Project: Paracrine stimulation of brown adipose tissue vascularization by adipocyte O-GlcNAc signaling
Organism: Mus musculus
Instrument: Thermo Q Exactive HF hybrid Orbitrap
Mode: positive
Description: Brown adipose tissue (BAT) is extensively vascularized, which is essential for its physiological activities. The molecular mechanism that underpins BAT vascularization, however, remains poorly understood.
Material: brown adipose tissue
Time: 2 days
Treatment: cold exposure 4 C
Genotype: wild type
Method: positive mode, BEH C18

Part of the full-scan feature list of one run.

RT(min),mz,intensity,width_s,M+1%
0.18,143.9592,1.0e6,7,-
0.26,113.9639,2.4e6,4,-
0.27,158.9616,1.7e6,8,-
0.32,128.9509,4.4e6,13,-
0.32,113.9639,2.4e6,6,-
0.37,118.0864,2.6e6,2,-
0.37,190.9878,1.7e6,9,-
0.37,143.9592,9.2e5,4,-
0.46,113.9639,2.7e6,6,-
0.46,118.0864,2.6e6,10,-
0.46,158.9616,1.8e6,16,-
0.46,161.9698,6.3e5,17,-
0.48,118.0864,2.5e6,3,-
0.51,119.0189,7.8e5,2,-
0.51,130.0167,6.1e5,2,-
0.51,101.0082,3.6e5,2,-
0.52,112.0064,3.2e6,2,-
0.52,86.9928,3.1e6,2,5
0.52,142.0351,2.5e6,2,16
0.53,146.1654,5.6e5,5,-
0.53,218.9839,1.6e6,3,21
0.53,146.0301,1.5e6,4,12
0.53,100.0245,8.8e5,3,13
0.53,174.0250,8.3e5,3,12
0.53,161.0298,6.1e5,3,15
0.53,165.0247,5.6e5,3,-
0.53,137.0298,5.4e5,4,-
0.54,132.9984,3.9e6,3,2
0.54,114.9878,3.8e6,2,2
0.54,84.9599,3.5e6,4,-
0.54,156.0144,2.9e6,3,4
0.54,125.9865,2.1e6,4,3
0.54,133.0348,1.5e6,3,12
0.54,143.9592,1.4e6,10,-
0.54,120.0199,1.4e6,3,7
0.54,200.9734,1.4e6,3,18
0.54,87.9937,1.4e6,3,-
0.54,102.0094,1.3e6,3,7
0.54,82.0139,1.0e6,3,-
0.54,82.5372,9.9e5,2,-
0.54,143.0360,9.7e5,3,8
0.54,152.0363,9.0e5,3,7
0.54,232.9995,8.3e5,3,23
0.54,90.5260,7.4e5,4,-
0.54,241.9998,5.9e5,3,27
0.54,133.9992,5.1e5,3,-
0.54,115.9886,5.0e5,3,-
0.54,200.1034,4.9e5,3,14
0.54,182.9626,4.4e5,3,-
0.54,160.0457,4.3e5,3,-
0.54,70.9799,4.1e5,3,-
0.54,130.9654,3.9e5,3,-
0.54,157.0153,3.7e5,3,-
0.54,235.9467,3.6e5,3,-
0.54,223.9893,3.3e5,3,-
0.54,214.9889,3.3e5,3,-
0.55,95.0606,2.1e6,4,5
0.55,129.5763,7.3e5,3,-
0.56,84.0810,1.7e6,3,-
0.56,215.0880,1.3e6,2,-
0.56,109.0763,1.1e6,4,-
0.56,129.1024,1.1e6,3,-
0.56,191.1393,6.0e5,4,-
0.56,133.0974,5.1e5,2,-
0.57,288.9184,1.4e6,2,-
0.57,204.9574,1.3e6,2,-
0.57,272.9444,8.9e5,2,-
0.57,304.8921,7.8e5,2,-
0.57,140.0685,5.2e5,3,-
0.57,236.9050,4.1e5,2,-
0.58,169.0950,4.4e6,3,7
0.58,189.1601,3.5e6,3,10
0.58,207.0509,3.1e6,3,6
0.58,191.0770,2.8e6,3,6
0.58,178.0590,1.5e6,4,-
0.58,343.0255,1.5e6,3,-
0.58,185.0690,1.1e6,4,-
0.58,275.0381,8.5e5,3,-
0.58,320.8660,5.4e5,2,-
0.58,356.9057,5.4e5,2,-
0.58,440.8675,5.1e5,2,-
0.58,161.1287,4.3e5,5,-
0.58,411.0131,4.0e5,3,-
0.58,372.8796,4.0e5,2,-
0.59,158.9643,3.8e6,4,-
0.59,446.8881,2.5e6,3,-
0.59,358.9995,1.7e6,3,-
0.59,223.0248,1.4e6,3,-
0.59,514.8760,9.7e5,3,-
0.59,294.9389,9.3e5,3,-
0.59,362.9264,8.8e5,3,-
0.59,430.9141,6.0e5,3,-
0.59,582.8633,5.1e5,3,-
0.59,562.9623,5.0e5,3,-
0.59,239.1505,4.4e5,3,-
0.59,195.1608,4.2e5,4,-
0.59,510.9492,3.9e5,3,-
0.59,268.1633,3.4e5,3,-
0.59,650.8505,3.4e5,3,-
0.60,174.9383,5.2e6,3,-
0.60,310.9129,4.3e6,3,-
0.60,378.9004,3.7e6,3,6
0.60,546.8242,3.7e6,3,9
0.60,123.5944,2.9e6,3,16
0.60,530.8501,2.6e6,3,-
0.60,614.8105,2.3e6,3,9
0.60,246.1814,1.9e6,4,14
0.60,598.8374,1.6e6,3,-
0.60,682.7976,1.3e6,3,-
0.60,750.7848,1.0e6,3,-
0.60,284.1371,9.9e5,3,-
0.60,666.8246,8.6e5,3,-
0.60,834.7477,8.1e5,2,-
0.60,850.7203,7.9e5,2,26
0.60,200.0410,7.0e5,4,-
0.60,734.8120,6.1e5,3,-
0.60,278.8696,6.0e5,2,-
0.60,374.9734,5.5e5,3,-
0.60,818.7738,5.2e5,3,-
0.60,352.1246,5.0e5,3,-
0.60,351.9895,4.6e5,3,-
0.60,784.7316,4.3e5,2,-
0.60,578.9361,4.2e5,3,-
0.60,176.9364,4.1e5,3,-
0.60,902.7353,3.8e5,3,-
0.60,339.1082,3.7e5,3,-
0.60,312.9110,3.4e5,3,-
0.60,802.7991,3.3e5,3,-
0.60,284.0020,3.3e5,3,-
0.61,235.0570,4.1e6,3,7
0.61,562.7974,3.5e6,2,9
0.61,358.8347,3.3e6,3,-
0.61,251.0308,3.2e6,3,-
0.61,510.7843,2.7e6,2,-
0.61,630.7846,2.4e6,2,12
0.61,208.8843,2.0e6,2,-
0.61,84.9114,1.7e6,4,-
0.61,578.7715,1.7e6,2,-
0.61,698.7719,1.6e6,2,19
0.61,442.7963,1.6e6,2,-
0.61,216.0148,1.5e6,3,-
0.61,766.7591,1.4e6,2,-
0.61,646.7587,1.3e6,2,-
0.61,714.7459,1.1e6,2,24
0.61,194.0330,1.1e6,4,-
0.61,782.7332,1.1e6,2,-
0.61,512.7821,9.7e5,2,-
0.61,360.8328,9.1e5,2,-
0.61,86.9088,8.0e5,4,-
0.61,231.9887,7.9e5,3,-
0.61,387.0057,7.7e5,3,-
0.61,371.0317,6.7e5,3,-
0.61,108.9489,6.6e5,3,-
0.61,303.0442,6.5e5,3,-
0.61,444.7944,6.4e5,2,-
0.61,367.9634,5.9e5,2,-
0.61,866.6943,5.5e5,2,-
0.61,798.7072,5.4e5,2,-
0.61,319.0182,5.4e5,3,-
0.61,730.7201,5.3e5,2,-
0.61,648.7570,5.3e5,2,-
0.61,526.7584,5.2e5,2,-
0.61,580.7695,5.0e5,2,-
0.61,918.7091,4.6e5,2,-
0.61,662.7329,4.5e5,2,-
0.61,294.8436,4.0e5,2,-
0.61,299.9760,3.9e5,3,-
0.61,934.6831,3.9e5,2,-
0.61,594.7456,3.9e5,2,-
0.61,768.7570,3.8e5,2,-
0.61,740.7533,3.5e5,2,-
0.61,253.0290,3.5e5,3,-
0.61,197.1013,2.4e6,4,10
0.61,229.1549,4.9e5,2,-
0.62,184.0947,5.3e6,3,-
0.62,176.1163,9.9e5,3,-
0.62,124.0961,4.8e5,4,-
0.63,133.0598,4.8e6,2,13
0.63,206.0556,4.7e6,3,-
0.63,222.0294,4.4e6,2,-
0.63,296.0659,3.7e6,2,-
0.63,155.0429,3.3e6,2,-
0.63,280.0921,3.1e6,2,-
0.63,171.0169,2.3e6,2,-
0.63,137.0712,2.3e6,3,-
0.63,420.0154,1.8e6,2,-
0.63,435.9895,1.7e6,2,-
0.63,165.9760,1.7e6,3,-
0.63,165.9738,1.3e6,3,-
0.63,110.0715,1.1e6,6,-
0.63,144.0480,1.0e6,3,-
0.63,254.0191,9.4e5,2,-
0.63,238.0453,8.4e5,2,-
0.63,383.1162,7.9e5,2,-
0.63,189.1349,7.5e5,2,-
0.63,138.5998,7.3e5,3,-
0.63,271.1037,6.9e5,2,-
0.63,133.5614,6.3e5,3,-
0.63,328.0674,5.6e5,3,-
0.63,149.0036,4.8e5,2,-
